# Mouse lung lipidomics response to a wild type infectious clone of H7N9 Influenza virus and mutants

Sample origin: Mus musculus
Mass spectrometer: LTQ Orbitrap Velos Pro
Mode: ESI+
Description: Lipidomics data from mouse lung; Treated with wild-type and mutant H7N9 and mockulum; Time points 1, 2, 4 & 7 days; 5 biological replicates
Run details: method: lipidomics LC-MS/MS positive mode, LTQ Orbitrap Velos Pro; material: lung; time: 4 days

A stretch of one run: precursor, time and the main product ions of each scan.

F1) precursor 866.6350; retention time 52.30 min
681.6401 | 100; 848.6294 | 32; 808.6422 | 26; 806.7814 | 19; 725.7372 | 13; 781.7115 | 13; 807.6902 | 11; 650.4128 | 11; 184.0333 | 10; 653.6780 | 9; 849.6959 | 8; 792.7172 | 6; 803.7017 | 5; 768.8129 | 5; 788.7196 | 5; 683.6157 | 5; 790.7374 | 4; 779.7163 | 4; 754.7677 | 4; 732.7549 | 4; 782.9171 | 4; 821.4944 | 4; 478.4705 | 3; 713.5936 | 3; 830.5657 | 3; 801.2024 | 3; 678.5251 | 3; 798.6312 | 3; 722.5171 | 3; 682.5867 | 3; 805.6522 | 3; 503.3845 | 3; 609.4861 | 3; 755.7931 | 3; 664.6699 | 3; 651.2983 | 3

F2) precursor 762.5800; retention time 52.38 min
184.0732 | 100; 186.0776 | 33; 185.0769 | 32; 120.9662 | 13; 621.4849 | 11; 164.0082 | 10; 187.0809 | 7; 124.9998 | 6; 313.2734 | 5; 599.5020 | 3

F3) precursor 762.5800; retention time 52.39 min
719.5194 | 100; 621.5140 | 98; 183.9940 | 45; 184.9848 | 16; 186.0087 | 15; 639.5775 | 7; 622.1243 | 4; 186.9880 | 4; 703.5715 | 4; 744.4901 | 3; 720.4808 | 2

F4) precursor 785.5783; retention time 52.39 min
184.0733 | 100; 185.0769 | 28; 186.0776 | 21; 124.9999 | 4; 187.0809 | 2

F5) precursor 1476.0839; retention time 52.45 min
758.7024 | 100; 718.5447 | 53; 942.7362 | 52; 941.8145 | 48; 759.6725 | 47; 717.6737 | 29; 732.6362 | 18; 772.6785 | 10; 1417.1648 | 10; 760.6326 | 9; 756.5917 | 6; 744.8948 | 5; 733.7573 | 5; 770.9479 | 4; 876.5223 | 4; 1220.8690 | 4; 700.6927 | 4; 773.5711 | 4; 670.7738 | 3; 809.8776 | 3; 734.8201 | 3; 1195.7950 | 3; 924.7784 | 3; 829.7280 | 3; 900.1884 | 3; 1399.0269 | 3; 1040.9165 | 2; 746.6831 | 2; 754.7427 | 2; 695.0493 | 2; 901.6899 | 2; 1238.0502 | 2; 691.1418 | 2; 696.5121 | 2

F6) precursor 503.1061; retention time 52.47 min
149.0448 | 100; 299.0616 | 80; 281.0510 | 69; 344.9760 | 47; 443.2549 | 42; 415.0364 | 39; 167.0554 | 23; 221.0845 | 22; 359.0284 | 19; 184.0734 | 15; 163.0156 | 14; 444.2576 | 13; 326.9661 | 12; 264.2684 | 12; 341.0192 | 10; 239.0946 | 10; 147.0656 | 8; 124.9999 | 6; 181.0251 | 6; 123.1177 | 3; 240.0986 | 3; 137.1335 | 3; 95.0851 | 3; 203.0773 | 2; 252.8571 | 2; 160.1878 | 2; 361.4291 | 2

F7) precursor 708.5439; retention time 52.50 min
184.0732 | 100; 185.0768 | 25; 186.0775 | 12

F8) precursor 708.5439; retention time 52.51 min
184.0020 | 100; 184.9601 | 33; 185.9639 | 18; 663.5139 | 8; 690.4614 | 6; 691.5837 | 3

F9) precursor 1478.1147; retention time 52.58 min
758.6421 | 100; 720.6000 | 91; 772.6279 | 14; 734.6293 | 12; 941.6792 | 6; 903.6976 | 5; 1419.2145 | 5; 759.5334 | 2

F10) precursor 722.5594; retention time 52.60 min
184.0530 | 100; 598.5496 | 45; 185.0346 | 29; 362.2914 | 23; 186.0373 | 13; 364.2887 | 8; 704.6024 | 7; 359.2881 | 3; 597.5978 | 3

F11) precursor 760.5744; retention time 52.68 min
184.0731 | 100; 185.0767 | 24; 186.0775 | 10; 124.9997 | 3

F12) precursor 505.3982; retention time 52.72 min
487.4370 | 100; 460.3546 | 82; 488.4599 | 62; 283.1508 | 37; 281.0487 | 31; 489.2836 | 27; 184.0381 | 27; 446.3105 | 26; 469.5025 | 22; 417.1327 | 21; 421.0497 | 21; 442.3737 | 18; 497.1722 | 15; 461.5373 | 14; 445.4616 | 14; 223.0850 | 14; 459.3769 | 13; 221.0832 | 12; 447.2922 | 12; 282.0809 | 11; 408.3581 | 9; 267.2825 | 9; 347.2927 | 9; 311.2630 | 8; 277.1981 | 8; 139.8499 | 7; 341.2715 | 7; 364.1999 | 7; 365.3568 | 7; 470.3154 | 7; 492.2764 | 6; 402.2252 | 6; 141.1071 | 5; 323.2965 | 5; 441.3973 | 5; 401.3894 | 5
